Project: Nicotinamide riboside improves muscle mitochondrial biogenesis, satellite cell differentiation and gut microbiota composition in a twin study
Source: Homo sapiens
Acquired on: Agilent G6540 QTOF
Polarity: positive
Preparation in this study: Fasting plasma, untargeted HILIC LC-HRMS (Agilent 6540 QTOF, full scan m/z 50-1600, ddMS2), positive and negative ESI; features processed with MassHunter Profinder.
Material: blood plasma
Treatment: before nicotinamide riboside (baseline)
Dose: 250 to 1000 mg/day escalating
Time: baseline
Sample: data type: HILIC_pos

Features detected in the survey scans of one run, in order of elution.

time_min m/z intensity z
4.42 708.496 4.2e2 -
4.42 89.059 3.8e2 -
4.43 378.328 4.8e2 -
4.43 84.080 4.3e2 -
4.43 244.263 3.9e2 -
4.44 309.228 4.3e2 -
4.45 157.170 6.2e2 -
4.45 430.161 5.5e2 -
4.45 133.076 4.8e2 -
4.45 223.216 4.6e2 -
4.45 299.139 4.5e2 -
4.46 203.063 4.7e2 -
4.47 538.538 4.8e2 -
4.47 141.065 4.7e2 -
4.47 115.086 3.8e2 -
4.48 103.955 2.0e3 -
4.48 109.076 7.8e2 -
4.48 358.094 6.1e2 -
4.48 557.445 5.1e2 -
4.48 435.318 4.1e2 -
4.49 263.139 2.0e3 -
4.49 382.379 8.7e2 -
4.49 428.335 8.7e2 -
4.49 226.178 6.2e2 -
4.49 174.125 5.1e2 -
4.49 369.347 4.6e2 -
4.49 380.260 3.8e2 -
4.49 344.226 3.8e2 -
4.50 363.309 5.7e2 -
4.51 102.091 6.8e2 -
4.51 112.039 4.7e2 -
4.51 615.483 4.1e2 -
4.51 170.129 3.8e2 -
4.52 142.096 9.4e2 -
4.52 225.125 5.3e2 -
4.52 141.101 4.7e2 -
4.52 146.081 4.5e2 -
4.52 172.107 4.4e2 -
4.52 186.122 3.9e2 -
4.53 409.372 6.6e2 -
